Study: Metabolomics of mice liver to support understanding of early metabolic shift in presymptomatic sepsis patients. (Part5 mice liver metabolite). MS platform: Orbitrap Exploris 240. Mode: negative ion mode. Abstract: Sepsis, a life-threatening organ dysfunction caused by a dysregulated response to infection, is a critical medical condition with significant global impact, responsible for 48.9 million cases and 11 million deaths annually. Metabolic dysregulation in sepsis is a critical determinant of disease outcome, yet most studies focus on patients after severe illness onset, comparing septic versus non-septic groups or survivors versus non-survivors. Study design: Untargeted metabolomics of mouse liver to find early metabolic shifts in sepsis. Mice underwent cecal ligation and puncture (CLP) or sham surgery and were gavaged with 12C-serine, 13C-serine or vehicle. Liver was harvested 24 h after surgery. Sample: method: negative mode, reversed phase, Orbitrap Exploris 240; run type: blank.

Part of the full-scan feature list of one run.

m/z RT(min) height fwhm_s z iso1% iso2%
273.827 5.40 3.5e4 7 - - -
215.905 5.40 3.4e4 14 - - -
184.856 5.40 3.0e4 43 - - -
220.814 5.40 2.9e4 35 - - -
281.902 5.40 2.7e4 21 - - -
234.856 5.40 2.6e4 40 - - -
269.877 5.40 2.5e4 22 - - -
203.886 5.41 7.8e4 24 - - -
214.867 5.41 2.9e4 19 - - -
145.923 5.41 2.6e4 17 - - -
324.835 5.42 2.8e4 25 - - -
101.934 5.45 7.8e4 4 - - -
134.895 5.45 6.3e4 7 - - -
115.921 5.45 5.7e4 8 - - -
142.914 5.45 5.5e4 7 - - -
289.934 5.45 5.4e4 18 - - -
121.904 5.45 5.3e4 8 - - -
98.939 5.45 4.2e4 13 - - -
99.926 5.45 4.0e4 14 - - -
216.870 5.45 3.8e4 22 - - -
130.936 5.45 3.7e4 20 - - -
218.817 5.45 3.5e4 44 - - -
227.902 5.45 3.3e4 12 - - -
186.903 5.45 3.0e4 5 - - -
199.851 5.45 2.5e4 29 - - -
222.950 5.45 2.4e4 9 - - -
472.834 5.46 3.5e4 14 - - -
210.867 5.46 2.8e4 43 - - -
521.774 5.47 4.6e4 64 - - -
404.846 5.47 4.2e4 6 - - -
349.836 5.47 4.2e4 6 - - -
242.852 5.47 4.0e4 51 - - -
223.840 5.47 3.7e4 53 - - -
484.789 5.48 4.8e4 26 - - -
235.858 5.48 3.1e4 20 - - -
466.817 5.48 3.0e4 58 - - -
724.703 5.48 3.0e4 9 - - -
227.879 5.48 2.4e4 40 - - -
486.786 5.48 2.3e4 6 - - -
118.993 5.49 5.5e4 85 - - -
98.907 5.49 5.3e4 26 - - -
334.961 5.50 1.1e5 5 - - -
146.931 5.50 5.5e4 8 - - -
531.971 5.50 3.7e4 5 - - -
199.007 5.50 3.6e4 5 - - -
89.941 5.50 2.9e4 5 - - -
341.836 5.50 2.7e4 11 - - -
255.045 5.52 9.0e4 3 - - -
265.023 5.52 8.3e4 3 - - -
157.931 5.52 8.2e4 3 - - -
299.919 5.52 6.9e4 5 - - -
175.942 5.52 6.6e4 3 - - -
434.980 5.52 6.4e4 5 - - -
508.009 5.52 6.1e4 3 - - -
473.989 5.52 5.9e4 3 - - -
185.947 5.52 5.8e4 4 - - -
316.018 5.52 5.0e4 3 - - -
465.955 5.52 4.9e4 3 - - -
367.027 5.52 4.9e4 3 - - -
621.914 5.52 3.8e4 3 - - -
186.934 5.52 3.8e4 4 - - -
141.936 5.52 3.6e4 4 - - -
203.087 5.52 3.6e4 5 - - -
189.940 5.52 3.2e4 5 - - -
305.870 5.52 3.1e4 13 - - -
147.939 5.52 2.7e4 21 - - -
288.091 5.53 1.1e5 3 - - -
262.018 5.53 1.1e5 3 - - -
349.868 5.53 1.1e5 7 1 15 -
188.941 5.53 9.6e4 4 - - -
316.057 5.53 9.4e4 3 - - -
302.080 5.53 9.3e4 3 - - -
766.039 5.53 9.1e4 3 1 48 -
306.028 5.53 9.0e4 3 - - -
433.133 5.53 8.9e4 3 - - -
240.109 5.53 8.8e4 3 - - -
503.152 5.53 8.5e4 3 - - -
461.159 5.53 8.0e4 3 - - -
325.014 5.53 7.8e4 3 - - -
429.977 5.53 7.6e4 3 - - -
322.998 5.53 7.1e4 3 - - -
272.047 5.53 7.0e4 3 - - -
203.082 5.53 6.7e4 5 - - -
309.983 5.53 6.6e4 3 - - -
229.937 5.53 6.4e4 4 - - -
507.164 5.53 6.3e4 3 - - -
550.130 5.53 6.3e4 3 - - -
378.008 5.53 5.9e4 3 - - -
143.952 5.53 5.8e4 4 - - -
556.166 5.53 5.6e4 3 - - -
241.083 5.53 5.3e4 4 - - -
465.983 5.53 4.3e4 5 - - -
361.070 5.53 3.9e4 3 - - -
493.994 5.53 3.9e4 3 - - -
590.100 5.53 3.8e4 3 - - -
260.096 5.53 3.6e4 3 - - -
454.027 5.53 3.6e4 3 - - -
448.010 5.53 3.5e4 3 - - -
737.037 5.53 3.3e4 3 - - -
659.094 5.53 3.2e4 3 - - -
201.071 5.53 3.1e4 5 - - -
344.006 5.53 2.7e4 3 - - -
332.964 5.54 1.1e5 5 - - -
334.035 5.54 8.8e4 4 - - -
626.149 5.54 7.9e4 3 - - -
355.076 5.54 5.4e4 4 - - -
305.021 5.54 3.6e4 3 - - -
453.954 5.54 3.6e4 3 - - -
580.911 5.54 3.3e4 4 - - -
203.074 5.54 2.8e4 9 - - -
339.838 5.55 7.0e4 7 - - -
228.960 5.55 3.4e4 16 - - -
172.830 5.56 1.0e5 82 - - -
238.858 5.56 9.8e4 5 - - -
134.988 5.56 9.3e4 223 - - -
240.855 5.56 5.0e4 6 - - -
210.950 5.56 4.8e4 7 - - -
365.948 5.56 3.1e4 3 - - -
386.004 5.56 2.7e4 5 - - -
166.833 5.56 2.5e4 5 - - -
375.977 5.57 2.8e4 3 - - -
259.816 5.58 3.2e4 71 - - -
246.965 5.59 3.8e4 68 - - -
247.885 5.59 3.1e4 19 - - -
265.890 5.61 5.0e4 22 - - -
309.856 5.61 3.9e4 45 - - -
498.785 5.62 4.1e4 30 - - -
275.918 5.62 3.6e4 36 - - -
93.909 5.62 3.1e4 45 - - -
220.909 5.62 3.0e4 33 - - -
155.909 5.62 2.8e4 29 - - -
153.913 5.63 7.3e4 38 - - -
143.884 5.63 5.6e4 45 - - -
215.905 5.63 2.9e4 17 - - -
257.857 5.63 2.8e4 7 - - -
223.902 5.64 1.0e5 48 - - -
171.879 5.64 4.9e4 81 - - -
165.844 5.66 9.4e4 79 - - -
189.870 5.66 8.9e4 56 - - -
145.881 5.66 4.3e4 31 - - -
512.794 5.66 2.7e4 16 - - -
223.840 5.67 3.8e4 77 - - -
257.819 5.68 8.7e4 61 - - -
317.973 5.69 3.0e4 4 - - -
654.720 5.70 3.3e4 9 - - -
124.891 5.70 2.4e4 16 - - -
211.831 5.73 3.2e4 33 - - -
179.842 5.73 3.2e4 37 - - -
159.860 5.73 2.9e4 28 - - -
455.787 5.74 3.0e4 37 - - -
599.717 5.75 2.7e4 45 - - -
511.793 5.77 1.1e5 32 - - -
102.934 5.77 5.9e4 26 - - -
495.792 5.77 2.4e4 6 - - -
656.715 5.79 1.2e5 27 - - -
465.787 5.79 9.8e4 31 - - -
673.705 5.79 3.1e4 11 - - -
232.859 5.80 3.8e4 40 - - -
216.870 5.81 4.1e4 75 - - -
169.907 5.82 3.2e4 57 - - -
408.789 5.83 3.1e4 20 - - -
657.716 5.86 3.2e4 10 1 48 -
500.785 5.87 3.9e4 24 - - -
285.853 5.88 6.0e4 62 - - -
275.824 5.88 2.7e4 57 - - -
209.923 5.88 2.5e4 27 - - -
98.939 5.88 2.4e4 19 - - -
210.879 5.89 4.4e4 23 - - -
227.901 5.89 2.3e4 48 - - -
102.933 5.92 6.2e4 4 - - -
227.879 5.92 2.5e4 81 - - -
142.914 5.94 7.4e4 3 - - -
134.895 5.94 6.1e4 6 - - -
121.905 5.94 5.6e4 4 - - -
145.924 5.94 3.6e4 13 - - -
147.947 5.94 3.4e4 16 - - -
244.884 5.94 3.2e4 23 - - -
217.871 5.94 3.0e4 7 - - -
212.911 5.94 3.0e4 6 - - -
509.797 5.94 2.8e4 24 - - -
299.825 5.95 2.5e4 25 - - -
213.873 5.98 1.1e5 83 - - -
285.909 5.98 4.1e4 162 - - -
177.845 5.99 2.7e4 42 - - -
162.934 5.99 2.5e4 29 - - -
187.842 6.01 2.6e4 15 - - -
255.822 6.04 8.5e4 63 - - -
267.848 6.04 5.4e4 67 - - -
273.827 6.05 2.9e4 34 - - -
226.900 6.11 6.8e4 81 - - -
171.012 6.12 3.6e4 9 - - -
657.717 6.12 3.0e4 5 - - -
509.798 6.12 2.4e4 18 - - -
201.124 6.12 2.3e4 3 - - -
330.827 6.13 2.6e4 10 - - -
420.789 6.13 2.5e4 8 - - -
308.864 6.14 7.1e4 107 - - -
275.880 6.14 6.2e4 89 - - -
298.835 6.14 4.3e4 19 - - -
556.720 6.15 4.5e4 20 - - -
340.836 6.15 3.3e4 41 - - -
679.705 6.15 2.5e4 40 - - -
240.855 6.18 5.8e4 82 - - -
252.830 6.18 3.8e4 12 - - -
145.051 6.18 3.2e4 5 - - -
483.793 6.18 2.4e4 30 - - -
159.869 6.19 5.4e4 48 - - -
243.033 6.19 4.9e4 3 - - -
174.829 6.19 4.3e4 55 - - -
159.887 6.19 2.3e4 85 - - -
94.917 6.20 2.5e4 19 - - -
280.869 6.22 3.1e4 35 - - -
231.871 6.23 1.0e5 152 - - -
141.868 6.23 6.0e4 71 - - -
134.875 6.25 3.6e4 67 - - -
184.879 6.26 2.7e4 43 - - -
278.829 6.27 2.9e4 56 - - -
185.884 6.28 4.0e4 66 - - -
214.880 6.28 3.0e4 35 - - -
265.877 6.28 2.9e4 72 - - -
525.808 6.28 2.8e4 46 - - -
195.913 6.28 2.5e4 61 - - -
295.881 6.29 3.7e4 33 - - -
209.923 6.29 3.1e4 19 - - -
293.885 6.30 1.2e5 71 - - -
303.913 6.30 1.1e5 6 - - -
291.885 6.30 9.7e4 4 - - -
311.943 6.30 9.6e4 4 - - -
252.916 6.30 8.7e4 49 - - -
173.876 6.30 3.1e4 40 - - -
275.918 6.30 2.3e4 10 - - -
102.934 6.32 5.7e4 20 - - -
227.902 6.32 2.6e4 66 - - -
244.849 6.32 2.4e4 48 - - -
185.875 6.34 8.3e4 81 - - -
195.855 6.34 3.4e4 65 - - -
121.029 6.35 2.9e4 13 - - -
168.836 6.36 1.1e5 81 - - -
165.019 6.36 5.1e4 6 - - -
193.839 6.38 5.1e4 39 - - -
218.817 6.39 4.3e4 20 - - -
232.840 6.39 3.0e4 42 - - -
280.825 6.39 2.4e4 64 - - -
176.979 6.40 3.0e4 53 - - -
159.855 6.40 2.5e4 25 - - -
180.879 6.41 3.2e4 8 - - -
277.877 6.41 2.9e4 84 - - -
265.851 6.42 8.4e4 76 - - -
158.847 6.42 3.1e4 43 - - -
195.837 6.42 2.8e4 47 - - -
274.960 6.42 2.8e4 74 - - -
248.849 6.42 2.4e4 59 - - -
101.934 6.45 1.2e5 3 - - -
163.897 6.45 1.2e5 3 - - -
123.878 6.45 1.1e5 83 - - -
242.888 6.45 9.8e4 4 - - -
283.856 6.45 9.7e4 79 - - -
134.895 6.45 9.4e4 3 - - -
115.921 6.45 7.6e4 3 - - -
122.894 6.45 7.2e4 91 - - -
121.904 6.45 5.9e4 3 - - -
98.939 6.45 5.9e4 3 - - -
269.877 6.45 5.5e4 51 - - -
193.857 6.45 5.5e4 51 - - -
203.844 6.45 5.0e4 19 - - -
184.856 6.45 5.0e4 48 - - -
195.904 6.45 4.9e4 8 - - -
157.863 6.45 4.5e4 55 - - -
153.869 6.45 4.3e4 4 - - -
219.951 6.45 4.1e4 22 - - -
220.814 6.45 4.0e4 38 - - -
228.908 6.45 3.5e4 9 - - -
165.894 6.45 3.5e4 8 - - -
171.947 6.45 2.6e4 9 - - -
147.947 6.45 2.5e4 4 - - -
217.871 6.45 2.5e4 22 - - -
222.842 6.45 2.4e4 33 - - -
102.934 6.46 5.2e4 12 - - -
213.964 6.47 6.9e4 4 - - -
269.975 6.48 7.4e4 3 - - -
210.867 6.48 6.0e4 50 - - -
305.952 6.48 3.4e4 3 - - -
212.864 6.48 2.6e4 29 - - -
307.949 6.48 2.4e4 3 - - -
143.865 6.49 3.9e4 43 - - -
271.972 6.49 2.6e4 3 - - -
271.167 6.50 4.1e4 5 - - -
242.852 6.52 6.2e4 80 - - -
263.853 6.52 3.0e4 40 - - -
257.049 6.53 6.0e4 3 - - -
154.974 6.53 3.8e4 16 - - -
179.981 6.54 2.4e4 12 - - -
237.855 6.55 2.5e4 37 - - -
606.735 6.57 2.5e4 38 - - -
271.835 6.59 3.6e4 36 - - -
271.874 6.59 3.6e4 47 - - -
158.939 6.59 3.0e4 29 - - -
200.851 6.59 2.7e4 16 - - -
88.933 6.59 2.5e4 8 - - -
591.761 6.59 2.5e4 8 - - -
244.884 6.59 2.4e4 15 - - -
124.891 6.59 2.4e4 58 - - -
191.843 6.60 4.7e4 43 - - -
279.866 6.60 3.8e4 61 - - -
303.926 6.60 3.1e4 9 - - -
316.801 6.61 9.6e4 53 - - -
126.905 6.61 2.3e4 46 - - -
293.897 6.62 2.7e4 9 - - -
240.872 6.63 8.9e4 84 - - -
91.912 6.63 8.3e4 105 - - -
410.812 6.63 2.6e4 22 - - -
280.869 6.63 2.4e4 25 - - -
165.894 6.64 3.0e4 15 - - -
275.824 6.64 2.4e4 14 - - -
235.858 6.65 9.8e4 65 - - -
159.066 6.67 3.6e4 3 - - -
176.875 6.67 2.8e4 6 - - -
237.931 6.67 2.6e4 10 - - -
222.985 6.68 2.7e4 81 - - -
159.878 6.68 2.7e4 51 - - -
181.853 6.68 2.5e4 23 - - -
136.872 6.69 4.7e4 63 - - -
218.868 6.69 3.4e4 24 - - -
199.851 6.69 2.6e4 27 - - -
214.867 6.70 8.9e4 44 - - -
180.862 6.70 3.3e4 72 - - -
223.901 6.71 5.9e4 3 - - -
263.853 6.71 2.5e4 11 - - -
102.933 6.72 5.2e4 8 - - -
318.872 6.72 2.6e4 10 - - -
178.880 6.74 6.8e4 62 - - -
331.906 6.74 3.9e4 5 - - -
341.935 6.75 2.7e4 6 - - -
121.029 6.76 7.7e4 4 - - -
207.012 6.76 6.5e4 3 - - -
252.881 6.76 2.9e4 66 - - -
191.860 6.77 6.0e4 53 - - -
102.934 6.77 5.5e4 16 - - -
212.921 6.77 2.8e4 6 - - -
247.902 6.77 2.5e4 63 - - -
159.897 6.78 8.2e4 45 - - -
281.903 6.78 4.8e4 46 - - -
679.705 6.78 2.7e4 22 - - -
724.703 6.79 3.9e4 8 - - -
472.761 6.79 2.7e4 48 - - -
558.717 6.79 2.6e4 18 - - -
223.901 6.80 6.6e4 21 - - -
161.894 6.82 3.2e4 17 - - -
176.875 6.82 2.8e4 10 - - -
83.931 6.82 2.7e4 6 - - -
190.933 6.82 2.7e4 7 - - -
237.855 6.82 2.6e4 7 - - -
222.842 6.82 2.5e4 18 - - -
216.864 6.83 5.5e4 29 - - -
281.863 6.83 2.8e4 25 - - -
586.818 6.83 2.4e4 11 - - -
150.876 6.84 7.6e4 83 - - -
226.892 6.84 7.4e4 56 - - -
256.867 6.84 3.8e4 57 - - -
186.853 6.84 2.7e4 46 - - -
165.933 6.84 2.5e4 48 - - -
236.979 6.85 9.7e4 5 - - -
245.887 6.85 6.7e4 56 - - -
331.036 6.85 5.6e4 3 - - -
377.041 6.85 4.6e4 3 - - -
356.984 6.85 4.4e4 3 - - -
367.012 6.85 3.8e4 2 - - -
269.838 6.85 3.5e4 10 - - -
237.873 6.85 2.6e4 33 - - -
187.842 6.86 4.4e4 29 - - -
288.936 6.87 2.7e4 36 - - -
180.905 6.88 3.6e4 27 - - -
394.817 6.89 3.6e4 80 - - -
357.128 6.91 7.3e4 3 - - -
243.135 6.91 7.1e4 3 - - -
198.114 6.91 3.2e4 4 - - -
212.864 6.91 2.7e4 10 - - -
195.874 6.92 9.2e4 33 - - -
318.798 6.92 5.8e4 83 - - -
219.951 6.92 5.1e4 9 - - -
174.865 6.93 4.0e4 27 - - -
237.931 6.93 2.7e4 13 - - -
131.071 6.93 2.3e4 18 - - -
220.896 6.94 6.4e4 47 - - -
176.906 6.94 2.8e4 38 - - -
204.897 6.95 4.9e4 29 - - -
168.876 6.95 3.2e4 67 - - -
384.175 6.96 7.7e4 3 - - -
333.178 6.96 4.3e4 3 - - -
514.325 6.97 5.3e4 3 - - -
203.074 6.97 2.4e4 11 - - -
214.926 6.98 3.3e4 42 - - -
94.917 6.98 2.6e4 77 - - -
171.066 6.99 9.3e4 3 - - -
199.043 7.01 5.9e4 3 - - -
270.971 7.01 5.5e4 49 - - -
174.951 7.01 2.5e4 58 - - -
376.891 7.01 2.5e4 14 - - -
102.934 7.02 5.7e4 9 - - -
276.874 7.02 2.6e4 4 - - -
